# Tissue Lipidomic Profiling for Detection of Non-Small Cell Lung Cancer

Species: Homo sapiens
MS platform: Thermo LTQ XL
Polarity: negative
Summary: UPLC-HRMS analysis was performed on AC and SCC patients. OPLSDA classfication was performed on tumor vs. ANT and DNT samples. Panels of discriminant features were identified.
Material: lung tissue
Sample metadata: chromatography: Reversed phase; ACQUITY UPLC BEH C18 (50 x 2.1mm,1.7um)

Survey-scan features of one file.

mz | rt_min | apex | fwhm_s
483.369 | 2.16 | 6.0e5 | 10
562.352 | 2.16 | 6.0e5 | 11
799.477 | 2.16 | 5.8e5 | 11
628.399 | 2.16 | 5.7e5 | 7
836.516 | 2.16 | 5.7e5 | 13
189.057 | 2.16 | 5.4e5 | 15
634.410 | 2.16 | 5.1e5 | 9
419.317 | 2.16 | 5.0e5 | 10
650.384 | 2.16 | 4.9e5 | 11
841.487 | 2.16 | 4.8e5 | 13
507.369 | 2.16 | 4.7e5 | 10
342.247 | 2.16 | 4.7e5 | 13
611.490 | 2.16 | 4.6e5 | 10
380.317 | 2.16 | 4.2e5 | 11
588.368 | 2.16 | 4.1e5 | 9
170.035 | 2.16 | 4.1e5 | 133
369.338 | 2.16 | 4.0e5 | 10
844.537 | 2.16 | 3.9e5 | 11
605.368 | 2.16 | 3.8e5 | 10
505.355 | 2.16 | 3.7e5 | 9
431.317 | 2.16 | 3.6e5 | 8
561.416 | 2.16 | 3.6e5 | 9
358.243 | 2.16 | 3.5e5 | 10
172.051 | 2.16 | 3.4e5 | 38
381.231 | 2.16 | 3.3e5 | 20
606.378 | 2.16 | 3.3e5 | 10
636.425 | 2.16 | 3.2e5 | 7
367.286 | 2.16 | 3.1e5 | 17
858.514 | 2.18 | 1.4e6 | 10
571.437 | 2.18 | 1.0e6 | 10
830.521 | 2.18 | 9.1e5 | 11
462.299 | 2.18 | 8.5e5 | 8
814.523 | 2.18 | 8.4e5 | 11
808.478 | 2.18 | 7.8e5 | 13
915.525 | 2.18 | 7.8e5 | 10
798.529 | 2.18 | 7.7e5 | 9
547.437 | 2.18 | 7.2e5 | 10
407.353 | 2.18 | 6.5e5 | 9
242.176 | 2.18 | 6.4e5 | 10
622.409 | 2.18 | 6.3e5 | 8
846.516 | 2.18 | 6.2e5 | 10
461.364 | 2.18 | 5.7e5 | 10
478.294 | 2.18 | 5.7e5 | 9
607.458 | 2.18 | 5.3e5 | 11
309.174 | 2.18 | 5.2e5 | 25
515.374 | 2.18 | 4.9e5 | 10
618.414 | 2.18 | 4.9e5 | 9
731.487 | 2.18 | 4.5e5 | 19
723.409 | 2.18 | 4.4e5 | 9
295.065 | 2.18 | 4.3e5 | 30
818.523 | 2.18 | 4.2e5 | 6
453.359 | 2.18 | 4.2e5 | 9
856.537 | 2.18 | 4.2e5 | 23
432.316 | 2.18 | 4.0e5 | 8
587.432 | 2.18 | 3.8e5 | 15
500.279 | 2.18 | 3.6e5 | 7
580.368 | 2.18 | 3.3e5 | 13
147.029 | 2.18 | 3.3e5 | 25
341.306 | 2.18 | 3.2e5 | 10
297.153 | 2.18 | 3.2e5 | 20
966.523 | 2.18 | 3.2e5 | 8
543.406 | 2.18 | 3.2e5 | 7
782.463 | 2.18 | 3.1e5 | 13
882.512 | 2.18 | 2.7e5 | 11
166.014 | 2.18 | 2.5e5 | 10
355.158 | 2.18 | 2.4e5 | 10
128.009 | 2.20 | 1.3e6 | 8
509.385 | 2.20 | 1.3e6 | 11
533.385 | 2.20 | 1.3e6 | 11
132.029 | 2.20 | 1.2e6 | 11
146.045 | 2.20 | 1.1e6 | 10
536.404 | 2.20 | 9.7e5 | 15
471.348 | 2.20 | 8.6e5 | 9
792.481 | 2.20 | 7.6e5 | 10
227.077 | 2.20 | 7.4e5 | 9
124.006 | 2.20 | 7.2e5 | 9
475.380 | 2.20 | 7.2e5 | 18
640.399 | 2.20 | 6.5e5 | 9
752.488 | 2.20 | 5.4e5 | 8
495.406 | 2.20 | 4.7e5 | 8
383.317 | 2.20 | 4.7e5 | 9
820.507 | 2.20 | 4.7e5 | 15
329.249 | 2.20 | 4.5e5 | 8
652.398 | 2.20 | 3.4e5 | 8
583.458 | 2.20 | 3.2e5 | 11
626.383 | 2.20 | 3.2e5 | 15
766.467 | 2.20 | 3.0e5 | 11
684.425 | 2.20 | 2.7e5 | 11
458.332 | 2.20 | 2.2e5 | 10
589.448 | 2.22 | 1.3e6 | 11
478.330 | 2.22 | 1.2e6 | 9
499.380 | 2.22 | 1.1e6 | 9
355.322 | 2.22 | 1.1e6 | 10
563.432 | 2.22 | 1.0e6 | 9
772.513 | 2.22 | 9.5e5 | 11
477.304 | 2.22 | 9.3e5 | 19
596.393 | 2.22 | 8.2e5 | 8
609.474 | 2.22 | 7.2e5 | 11
207.067 | 2.22 | 6.4e5 | 16
437.365 | 2.22 | 5.8e5 | 8
655.444 | 2.22 | 5.7e5 | 7
340.130 | 2.22 | 5.5e5 | 10
439.324 | 2.22 | 5.0e5 | 9
774.495 | 2.22 | 4.8e5 | 6
327.291 | 2.22 | 4.8e5 | 8
549.453 | 2.22 | 4.1e5 | 9
437.288 | 2.22 | 3.9e5 | 9
459.348 | 2.22 | 3.7e5 | 10
481.390 | 2.22 | 3.6e5 | 11
743.365 | 2.22 | 3.3e5 | 8
311.223 | 2.22 | 2.8e5 | 10
147.019 | 2.22 | 2.8e5 | 25
668.430 | 2.22 | 2.6e5 | 8
159.010 | 2.22 | 2.5e5 | 16
769.313 | 2.22 | 2.3e5 | 7
199.062 | 2.22 | 2.1e5 | 8
495.370 | 2.25 | 1.4e6 | 14
469.391 | 2.25 | 7.6e5 | 9
860.567 | 2.25 | 5.9e5 | 30
569.479 | 2.25 | 5.2e5 | 8
746.499 | 2.25 | 5.0e5 | 8
523.437 | 2.25 | 4.8e5 | 15
340.203 | 2.25 | 4.7e5 | 25
471.332 | 2.25 | 4.5e5 | 6
929.581 | 2.25 | 4.3e5 | 10
462.326 | 2.25 | 4.2e5 | 12
385.116 | 2.25 | 3.8e5 | 26
838.525 | 2.25 | 3.5e5 | 20
477.359 | 2.25 | 3.2e5 | 10
212.849 | 2.25 | 2.8e5 | 35
235.062 | 2.27 | 3.3e5 | 19
381.174 | 2.27 | 3.3e5 | 8
735.482 | 2.27 | 2.8e5 | 13
697.359 | 2.27 | 2.7e5 | 15
541.374 | 2.29 | 7.1e5 | 18
488.341 | 2.29 | 6.8e5 | 13
843.502 | 2.29 | 6.2e5 | 20
485.294 | 2.29 | 4.0e5 | 9
466.562 | 2.29 | 3.4e5 | 6
609.377 | 2.29 | 3.3e5 | 7
425.082 | 2.29 | 3.1e5 | 12
142.050 | 2.29 | 3.1e5 | 14
341.270 | 2.31 | 8.1e5 | 15
139.006 | 2.31 | 7.7e5 | 28
656.426 | 2.31 | 5.1e5 | 8
757.503 | 2.31 | 3.3e5 | 17
177.859 | 2.31 | 3.0e5 | 29
145.051 | 2.31 | 2.6e5 | 38
117.018 | 2.31 | 2.0e5 | 13
116.327 | 2.33 | 1.1e6 | 10
381.084 | 2.33 | 1.0e6 | 16
187.941 | 2.33 | 9.4e5 | 39
961.682 | 2.33 | 6.9e5 | 7
534.357 | 2.33 | 5.3e5 | 16
265.074 | 2.33 | 5.2e5 | 22
563.282 | 2.33 | 3.5e5 | 7
639.322 | 2.33 | 3.4e5 | 8
116.578 | 2.33 | 3.2e5 | 6
478.309 | 2.33 | 3.0e5 | 7
464.044 | 2.33 | 2.2e5 | 5
302.052 | 2.33 | 1.9e5 | 13
120.019 | 2.33 | 1.5e5 | 47
835.513 | 2.35 | 1.0e6 | 24
248.082 | 2.35 | 7.0e5 | 33
655.422 | 2.35 | 5.9e5 | 9
180.859 | 2.35 | 5.1e5 | 30
380.088 | 2.35 | 3.8e5 | 17
558.365 | 2.35 | 3.2e5 | 13
837.522 | 2.35 | 2.7e5 | 22
101.023 | 2.35 | 2.6e5 | 19
289.037 | 2.35 | 2.0e5 | 18
455.285 | 2.37 | 7.0e5 | 8
1059.791 | 2.37 | 5.9e5 | 9
669.459 | 2.37 | 4.2e5 | 8
967.572 | 2.37 | 3.6e5 | 9
517.355 | 2.37 | 3.2e5 | 9
182.046 | 2.37 | 2.1e5 | 28
613.506 | 2.37 | 1.8e5 | 10
134.046 | 2.37 | 1.8e5 | 48
123.019 | 2.37 | 1.3e5 | 44
325.078 | 2.39 | 9.1e5 | 25
498.312 | 2.39 | 8.9e5 | 14
557.314 | 2.39 | 8.3e5 | 13
379.083 | 2.39 | 8.1e5 | 16
722.600 | 2.39 | 4.6e5 | 7
917.538 | 2.39 | 3.4e5 | 8
393.278 | 2.39 | 2.8e5 | 13
174.860 | 2.39 | 2.6e5 | 26
475.325 | 2.39 | 2.3e5 | 9
885.531 | 2.39 | 2.1e5 | 10
174.955 | 2.42 | 6.6e5 | 180
168.835 | 2.42 | 5.0e5 | 32
134.893 | 2.42 | 5.0e5 | 11
463.310 | 2.42 | 5.0e5 | 10
893.541 | 2.42 | 4.7e5 | 33
457.298 | 2.42 | 4.6e5 | 11
115.919 | 2.42 | 3.6e5 | 20
729.472 | 2.42 | 3.6e5 | 14
546.369 | 2.42 | 3.5e5 | 8
556.318 | 2.42 | 2.9e5 | 7
441.303 | 2.42 | 2.3e5 | 10
230.035 | 2.42 | 2.1e5 | 17
206.850 | 2.42 | 2.1e5 | 20
216.013 | 2.42 | 2.0e5 | 49
139.014 | 2.42 | 1.6e5 | 13
994.592 | 2.42 | 1.6e5 | 9
501.326 | 2.44 | 3.3e5 | 10
645.385 | 2.44 | 2.1e5 | 9
849.514 | 2.44 | 1.8e5 | 21
200.046 | 2.44 | 1.4e5 | 12
116.070 | 2.44 | 1.3e5 | 43
811.514 | 2.46 | 6.7e5 | 12
244.067 | 2.46 | 5.6e5 | 64
459.328 | 2.46 | 2.6e5 | 9
176.858 | 2.46 | 2.0e5 | 18
540.300 | 2.46 | 1.9e5 | 5
842.520 | 2.46 | 1.8e5 | 12
121.003 | 2.46 | 1.7e5 | 43
657.478 | 2.46 | 1.4e5 | 16
913.509 | 2.46 | 1.4e5 | 9
654.460 | 2.46 | 1.2e5 | 7
551.359 | 2.48 | 2.4e5 | 14
104.034 | 2.48 | 1.6e5 | 36
191.045 | 2.48 | 1.2e5 | 20
175.061 | 2.48 | 1.1e5 | 38
383.353 | 2.50 | 2.6e5 | 9
382.333 | 2.50 | 2.4e5 | 11
164.046 | 2.50 | 1.2e5 | 41
136.998 | 2.50 | 1.2e5 | 32
232.988 | 2.50 | 1.1e5 | 35
833.539 | 2.52 | 7.6e5 | 28
441.395 | 2.52 | 2.4e5 | 9
611.146 | 2.52 | 1.3e5 | 29
459.060 | 2.52 | 1.2e5 | 39
488.359 | 2.52 | 1.1e5 | 5
856.537 | 2.52 | 1.1e5 | 20
198.067 | 2.52 | 1.1e5 | 34
656.475 | 2.54 | 3.2e5 | 20
481.314 | 2.54 | 9.9e4 | 26
208.062 | 2.54 | 8.8e4 | 5
451.326 | 2.56 | 4.4e5 | 14
171.019 | 2.56 | 1.2e5 | 40
149.046 | 2.56 | 1.1e5 | 37
744.483 | 2.56 | 1.1e5 | 13
561.380 | 2.59 | 6.9e5 | 16
511.310 | 2.59 | 4.8e5 | 10
152.034 | 2.59 | 1.0e5 | 32
136.039 | 2.59 | 8.3e4 | 33
479.320 | 2.61 | 1.4e6 | 9
136.033 | 2.61 | 2.6e5 | 56
847.498 | 2.61 | 1.7e5 | 12
173.104 | 2.61 | 1.1e5 | 37
153.029 | 2.61 | 8.8e4 | 31
161.009 | 2.61 | 7.6e4 | 27
858.551 | 2.63 | 7.3e5 | 27
876.530 | 2.63 | 1.4e5 | 8
492.377 | 2.65 | 1.1e5 | 7
208.848 | 2.65 | 9.0e4 | 19
243.062 | 2.65 | 7.6e4 | 27
580.363 | 2.67 | 5.3e5 | 15
409.369 | 2.67 | 2.5e5 | 9
666.436 | 2.67 | 2.0e5 | 10
894.545 | 2.67 | 2.0e5 | 25
539.359 | 2.67 | 1.5e5 | 9
902.578 | 2.67 | 1.3e5 | 41
147.055 | 2.67 | 1.1e5 | 40
176.961 | 2.67 | 9.4e4 | 32
239.057 | 2.67 | 7.9e4 | 11
107.024 | 2.69 | 4.5e5 | 136
873.514 | 2.69 | 3.4e5 | 14
900.565 | 2.69 | 2.0e5 | 18
168.056 | 2.69 | 1.3e5 | 28
135.055 | 2.69 | 1.1e5 | 33
701.391 | 2.69 | 7.3e4 | 10
301.085 | 2.69 | 7.2e4 | 15
195.030 | 2.69 | 7.1e4 | 24
492.346 | 2.71 | 8.3e5 | 14
110.023 | 2.71 | 9.4e4 | 27
431.105 | 2.71 | 8.8e4 | 29
229.025 | 2.71 | 8.3e4 | 30
818.520 | 2.73 | 4.4e5 | 36
239.028 | 2.73 | 2.5e5 | 36
892.529 | 2.73 | 1.7e5 | 33
518.361 | 2.73 | 1.4e5 | 18
606.379 | 2.73 | 1.2e5 | 18
800.509 | 2.73 | 8.8e4 | 24
289.056 | 2.73 | 7.4e4 | 24
581.367 | 2.76 | 1.6e5 | 17
897.515 | 2.76 | 1.1e5 | 11
304.237 | 2.76 | 8.4e4 | 24
224.057 | 2.76 | 8.1e4 | 22
900.529 | 2.76 | 7.7e4 | 6
882.551 | 2.78 | 7.3e4 | 16
136.050 | 2.80 | 1.8e5 | 38
222.042 | 2.80 | 9.2e4 | 29
851.447 | 2.80 | 8.0e4 | 7
269.212 | 2.80 | 7.5e4 | 9
226.978 | 2.80 | 7.5e4 | 18
125.023 | 2.80 | 7.4e4 | 7
467.375 | 2.80 | 7.2e4 | 7
164.034 | 2.80 | 6.9e4 | 16
634.446 | 2.82 | 1.5e5 | 14
654.387 | 2.82 | 1.4e5 | 8
498.362 | 2.82 | 1.2e5 | 10
185.035 | 2.82 | 7.5e4 | 16
170.071 | 2.84 | 8.7e4 | 25
567.367 | 2.84 | 8.2e4 | 10
177.040 | 2.84 | 7.5e4 | 9
224.803 | 2.86 | 7.2e5 | 46
607.386 | 2.86 | 6.5e5 | 13
318.738 | 2.86 | 1.7e5 | 20
159.067 | 2.86 | 1.3e5 | 42
228.798 | 2.86 | 1.2e5 | 36
689.409 | 2.86 | 1.1e5 | 11
207.031 | 2.86 | 9.6e4 | 30
532.926 | 2.86 | 8.6e4 | 31
196.910 | 2.86 | 7.9e4 | 19
327.291 | 2.88 | 3.0e5 | 10
489.253 | 2.88 | 2.0e5 | 14
189.007 | 2.88 | 1.2e5 | 38
911.569 | 2.88 | 8.0e4 | 6
210.030 | 2.88 | 8.0e4 | 11
889.511 | 2.88 | 7.9e4 | 7
194.035 | 2.88 | 7.6e4 | 25
236.057 | 2.88 | 7.0e4 | 24
781.457 | 2.90 | 1.0e5 | 14
705.383 | 2.90 | 8.6e4 | 8
158.071 | 2.90 | 7.7e4 | 24
180.972 | 2.90 | 7.0e4 | 20
636.376 | 2.93 | 6.1e5 | 13
144.056 | 2.93 | 2.8e5 | 40
1124.914 | 2.93 | 2.1e5 | 10
552.373 | 2.93 | 7.2e4 | 9
469.021 | 2.95 | 3.1e5 | 34
118.991 | 2.95 | 9.5e4 | 37
150.055 | 2.95 | 7.0e4 | 22
226.801 | 2.97 | 5.2e5 | 51
130.040 | 2.97 | 3.9e5 | 45
163.907 | 2.97 | 2.4e5 | 24
106.040 | 2.97 | 2.0e5 | 43
255.844 | 2.97 | 1.4e5 | 17
104.024 | 2.97 | 9.8e4 | 35
793.544 | 2.97 | 9.7e4 | 13
886.582 | 2.97 | 8.4e4 | 16
193.051 | 2.97 | 8.2e4 | 24
666.061 | 2.97 | 7.5e4 | 23
409.369 | 2.97 | 7.1e4 | 6
316.739 | 2.99 | 3.5e5 | 34
923.507 | 2.99 | 1.9e5 | 33
132.056 | 2.99 | 1.8e5 | 53
120.055 | 2.99 | 1.5e5 | 34
165.905 | 2.99 | 1.5e5 | 30
118.029 | 2.99 | 7.2e4 | 20
455.102 | 3.01 | 1.6e5 | 30
112.980 | 3.01 | 7.1e4 | 24
116.024 | 3.03 | 4.5e5 | 252
142.040 | 3.03 | 3.5e5 | 151
109.039 | 3.03 | 3.1e5 | 46
113.988 | 3.03 | 2.2e5 | 40
147.030 | 3.03 | 7.1e4 | 8
145.051 | 3.05 | 2.1e5 | 17
117.020 | 3.05 | 7.0e4 | 5
248.960 | 3.07 | 6.3e5 | 6
157.040 | 3.07 | 1.0e5 | 36
725.426 | 3.10 | 1.3e6 | 10
917.541 | 3.10 | 8.1e5 | 10
751.442 | 3.10 | 4.5e5 | 12
978.596 | 3.10 | 3.1e5 | 6
805.523 | 3.14 | 9.5e5 | 13
812.512 | 3.14 | 7.5e5 | 19
492.346 | 3.14 | 7.1e5 | 9
480.309 | 3.14 | 6.7e5 | 10
739.456 | 3.14 | 5.3e5 | 11
531.370 | 3.14 | 5.3e5 | 13
873.515 | 3.14 | 4.8e5 | 17
383.190 | 3.14 | 4.5e5 | 16
835.515 | 3.14 | 3.8e5 | 15
185.046 | 3.14 | 3.7e5 | 44
135.019 | 3.14 | 3.4e5 | 46
580.365 | 3.14 | 3.3e5 | 17
544.377 | 3.14 | 3.1e5 | 9
475.320 | 3.14 | 3.0e5 | 7
809.498 | 3.14 | 2.5e5 | 19
455.319 | 3.14 | 2.5e5 | 26
802.526 | 3.14 | 2.5e5 | 6
143.035 | 3.14 | 2.3e5 | 131
473.283 | 3.14 | 2.3e5 | 29
195.067 | 3.14 | 1.9e5 | 22
447.348 | 3.16 | 1.4e6 | 11
913.585 | 3.16 | 1.3e6 | 9
231.931 | 3.16 | 1.1e6 | 32
464.315 | 3.16 | 1.1e6 | 11
798.529 | 3.16 | 1.0e6 | 15
770.499 | 3.16 | 9.8e5 | 13
951.577 | 3.16 | 9.6e5 | 11
379.322 | 3.16 | 9.2e5 | 9
814.525 | 3.16 | 8.5e5 | 15
794.499 | 3.16 | 8.0e5 | 11
172.829 | 3.16 | 7.8e5 | 19
187.941 | 3.16 | 7.3e5 | 35
